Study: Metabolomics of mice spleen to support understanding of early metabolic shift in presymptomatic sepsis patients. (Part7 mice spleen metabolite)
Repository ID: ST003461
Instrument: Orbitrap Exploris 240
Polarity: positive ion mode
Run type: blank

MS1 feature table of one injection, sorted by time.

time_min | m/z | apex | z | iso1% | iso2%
11.78 | 203.081 | 8.6e4 | - | - | -
11.78 | 601.375 | 8.5e4 | - | - | -
11.78 | 287.269 | 7.3e4 | - | - | -
11.78 | 213.160 | 6.9e4 | - | - | -
11.78 | 143.070 | 6.8e4 | - | - | -
11.78 | 549.507 | 6.2e4 | - | - | -
11.80 | 477.301 | 1.1e5 | - | - | -
11.80 | 311.164 | 1.0e5 | - | - | -
11.80 | 402.358 | 9.4e4 | - | - | -
11.80 | 327.078 | 8.4e4 | - | - | -
11.80 | 150.027 | 6.9e4 | - | - | -
11.81 | 72.044 | 9.1e4 | - | - | -
11.81 | 255.158 | 8.0e4 | - | - | -
11.81 | 144.983 | 7.5e4 | - | - | -
11.81 | 397.272 | 6.1e4 | - | - | -
11.82 | 380.337 | 7.1e4 | - | - | -
11.82 | 207.174 | 6.1e4 | - | - | -
11.83 | 760.463 | 9.5e4 | - | - | -
11.83 | 206.988 | 7.3e4 | - | - | -
11.83 | 315.134 | 5.5e4 | - | - | -
11.84 | 369.384 | 2.0e5 | - | - | -
11.84 | 241.180 | 8.5e4 | - | - | -
11.84 | 774.556 | 8.3e4 | - | - | -
11.84 | 127.075 | 7.4e4 | - | - | -
11.84 | 187.096 | 6.3e4 | - | - | -
11.85 | 615.487 | 2.5e5 | - | - | -
11.85 | 427.378 | 2.5e5 | - | - | -
11.85 | 730.531 | 1.9e5 | - | - | -
11.85 | 244.191 | 8.0e4 | - | - | -
11.85 | 136.990 | 7.6e4 | - | - | -
11.86 | 271.206 | 1.2e5 | - | - | -
11.86 | 573.359 | 8.0e4 | - | - | -
11.86 | 617.385 | 7.1e4 | - | - | -
11.86 | 279.232 | 6.8e4 | - | - | -
11.86 | 297.242 | 6.6e4 | - | - | -
11.87 | 495.224 | 7.3e4 | - | - | -
11.88 | 70.073 | 6.9e4 | - | - | -
11.88 | 614.572 | 6.4e4 | - | - | -
11.89 | 237.185 | 9.3e4 | - | - | -
11.89 | 512.415 | 8.2e4 | - | - | -
11.89 | 319.284 | 7.5e4 | - | - | -
11.89 | 237.221 | 5.4e4 | - | - | -
11.90 | 277.180 | 9.1e4 | - | - | -
11.90 | 428.381 | 8.5e4 | - | - | -
11.90 | 415.211 | 7.5e4 | - | - | -
11.92 | 557.348 | 8.7e4 | - | - | -
11.92 | 269.211 | 7.0e4 | - | - | -
11.93 | 686.505 | 1.7e5 | 1 | 45 | -
11.93 | 449.360 | 1.0e5 | - | - | -
11.93 | 521.829 | 8.3e4 | - | - | -
11.93 | 556.442 | 8.1e4 | - | - | -
11.93 | 154.123 | 7.1e4 | - | - | -
11.93 | 565.855 | 6.8e4 | - | - | -
11.93 | 267.268 | 6.4e4 | - | - | -
11.94 | 270.279 | 1.4e5 | - | - | -
11.94 | 121.101 | 9.0e4 | - | - | -
11.94 | 185.154 | 6.1e4 | - | - | -
11.95 | 377.229 | 2.3e5 | - | - | -
11.95 | 139.112 | 9.2e4 | - | - | -
11.95 | 253.180 | 7.4e4 | - | - | -
11.95 | 163.075 | 6.5e4 | - | - | -
11.96 | 348.275 | 1.1e5 | - | - | -
11.96 | 97.101 | 8.6e4 | - | - | -
11.96 | 704.578 | 8.5e4 | - | - | -
11.96 | 131.070 | 8.3e4 | - | - | -
11.96 | 551.346 | 8.1e4 | - | - | -
11.96 | 197.117 | 6.8e4 | - | - | -
11.96 | 471.796 | 6.2e4 | - | - | -
11.96 | 123.055 | 6.2e4 | - | - | -
11.97 | 642.479 | 2.4e5 | 1 | 42 | -
11.97 | 483.409 | 2.1e5 | - | - | -
11.97 | 477.301 | 8.5e4 | - | - | -
11.97 | 183.138 | 7.7e4 | - | - | -
11.97 | 303.253 | 7.0e4 | - | - | -
11.97 | 467.301 | 6.7e4 | - | - | -
11.97 | 114.055 | 5.5e4 | - | - | -
11.98 | 601.374 | 7.5e4 | - | - | -
11.98 | 538.539 | 7.3e4 | - | - | -
11.98 | 272.258 | 7.3e4 | - | - | -
11.98 | 150.113 | 7.2e4 | - | - | -
11.98 | 365.303 | 6.7e4 | - | - | -
11.98 | 537.463 | 6.4e4 | - | - | -
11.98 | 177.956 | 6.1e4 | - | - | -
11.99 | 394.353 | 2.5e5 | - | - | -
11.99 | 322.272 | 9.2e4 | - | - | -
11.99 | 573.358 | 8.8e4 | - | - | -
11.99 | 271.206 | 8.7e4 | - | - | -
12.00 | 300.290 | 3.5e5 | 1 | 22 | -
12.00 | 388.394 | 2.3e5 | - | - | -
12.00 | 172.170 | 6.5e4 | - | - | -
12.00 | 88.022 | 6.5e4 | - | - | -
12.00 | 153.127 | 6.2e4 | - | - | -
12.00 | 282.204 | 5.8e4 | - | - | -
12.01 | 200.165 | 8.8e4 | - | - | -
12.01 | 244.191 | 8.1e4 | - | - | -
12.01 | 258.215 | 6.4e4 | - | - | -
12.01 | 187.133 | 6.0e4 | - | - | -
12.02 | 598.453 | 2.9e5 | 1 | 42 | -
12.02 | 518.813 | 7.6e4 | - | - | -
12.02 | 213.185 | 7.2e4 | - | - | -
12.04 | 533.280 | 1.9e5 | - | - | -
12.04 | 389.397 | 7.5e4 | - | - | -
12.04 | 472.781 | 6.6e4 | - | - | -
12.04 | 469.329 | 6.4e4 | - | - | -
12.04 | 113.096 | 6.1e4 | - | - | -
12.04 | 106.086 | 6.0e4 | - | - | -
12.05 | 193.122 | 9.1e4 | - | - | -
12.06 | 380.337 | 6.8e4 | - | - | -
12.07 | 230.183 | 7.6e4 | - | - | -
12.07 | 103.075 | 5.5e4 | - | - | -
12.07 | 237.221 | 5.4e4 | - | - | -
12.08 | 143.107 | 7.9e4 | - | - | -
12.08 | 243.195 | 6.8e4 | - | - | -
12.08 | 517.778 | 6.4e4 | - | - | -
12.08 | 155.047 | 6.3e4 | - | - | -
12.09 | 70.073 | 6.7e4 | - | - | -
12.09 | 319.284 | 5.7e4 | - | - | -
12.09 | 225.185 | 5.6e4 | - | - | -
12.10 | 354.270 | 7.7e4 | - | - | -
12.10 | 361.222 | 6.0e4 | - | - | -
12.11 | 554.428 | 2.9e5 | - | - | -
12.11 | 804.489 | 9.3e4 | - | - | -
12.11 | 440.869 | 5.7e4 | - | - | -
12.12 | 388.342 | 1.5e5 | - | - | -
12.12 | 420.319 | 9.5e4 | - | - | -
12.12 | 98.079 | 8.2e4 | - | - | -
12.12 | 85.101 | 5.7e4 | - | - | -
12.13 | 127.112 | 8.1e4 | - | - | -
12.13 | 229.143 | 7.5e4 | - | - | -
12.13 | 246.178 | 6.5e4 | - | - | -
12.14 | 555.430 | 9.0e4 | - | - | -
12.14 | 491.309 | 8.3e4 | - | - | -
12.14 | 448.350 | 8.2e4 | - | - | -
12.16 | 467.875 | 8.3e4 | - | - | -
12.16 | 564.359 | 7.9e4 | - | - | -
12.16 | 181.987 | 7.7e4 | - | - | -
12.16 | 469.295 | 6.5e4 | - | - | -
12.17 | 510.400 | 2.6e5 | 1 | 33 | -
12.17 | 702.537 | 1.5e5 | - | - | -
12.17 | 183.138 | 9.0e4 | - | - | -
12.17 | 332.860 | 7.8e4 | - | - | -
12.18 | 143.070 | 5.9e4 | - | - | -
12.19 | 72.044 | 9.5e4 | - | - | -
12.19 | 470.812 | 6.6e4 | - | - | -
12.20 | 658.510 | 2.1e5 | 1 | 34 | -
12.20 | 573.359 | 7.6e4 | - | - | -
12.20 | 315.134 | 7.1e4 | - | - | -
12.20 | 272.258 | 6.6e4 | - | - | -
12.20 | 402.358 | 6.3e4 | - | - | -
12.20 | 193.970 | 6.0e4 | - | - | -
12.21 | 543.842 | 7.4e4 | - | - | -
12.21 | 103.075 | 6.7e4 | - | - | -
12.22 | 466.374 | 1.8e5 | - | - | -
12.22 | 730.532 | 1.0e5 | - | - | -
12.22 | 89.071 | 1.0e5 | - | - | -
12.22 | 624.236 | 7.6e4 | - | - | -
12.22 | 220.935 | 7.0e4 | - | - | -
12.22 | 85.101 | 6.7e4 | - | - | -
12.22 | 168.102 | 5.6e4 | - | - | -
12.23 | 344.316 | 1.7e5 | - | - | -
12.23 | 579.362 | 9.7e4 | - | - | -
12.23 | 269.211 | 7.1e4 | - | - | -
12.23 | 285.298 | 7.0e4 | - | - | -
12.23 | 617.385 | 6.8e4 | - | - | -
12.23 | 187.133 | 6.5e4 | - | - | -
12.23 | 397.271 | 5.9e4 | - | - | -
12.24 | 267.230 | 8.9e4 | - | - | -
12.24 | 253.180 | 8.1e4 | - | - | -
12.24 | 347.125 | 7.7e4 | - | - | -
12.24 | 253.143 | 6.6e4 | - | - | -
12.24 | 88.022 | 6.4e4 | - | - | -
12.24 | 218.211 | 6.1e4 | - | - | -
12.25 | 614.484 | 2.3e5 | 1 | 41 | -
12.25 | 513.322 | 9.0e4 | - | - | -
12.25 | 337.272 | 8.9e4 | - | - | -
12.25 | 279.232 | 7.1e4 | - | - | -
12.25 | 163.075 | 7.0e4 | - | - | -
12.25 | 237.221 | 6.6e4 | - | - | -
12.25 | 123.055 | 6.5e4 | - | - | -
12.25 | 199.133 | 6.2e4 | - | - | -
12.25 | 246.862 | 6.1e4 | - | - | -
12.27 | 686.505 | 1.3e5 | - | - | -
12.27 | 255.158 | 7.1e4 | - | - | -
12.27 | 551.345 | 6.4e4 | - | - | -
12.27 | 632.277 | 5.5e4 | - | - | -
12.28 | 297.279 | 1.9e5 | - | - | -
12.28 | 513.416 | 8.9e4 | - | - | -
12.28 | 631.392 | 7.9e4 | - | - | -
12.29 | 570.458 | 2.4e5 | 1 | 40 | -
12.29 | 297.242 | 7.2e4 | - | - | -
12.29 | 369.384 | 6.8e4 | - | - | -
12.29 | 139.075 | 6.5e4 | - | - | -
12.29 | 143.070 | 6.2e4 | - | - | -
12.29 | 340.358 | 5.9e4 | - | - | -
12.30 | 243.195 | 6.8e4 | - | - | -
12.30 | 88.039 | 5.9e4 | - | - | -
12.31 | 265.253 | 6.1e4 | - | - | -
12.32 | 109.065 | 8.3e4 | - | - | -
12.32 | 327.078 | 8.2e4 | - | - | -
12.33 | 526.431 | 2.7e5 | 1 | 26 | -
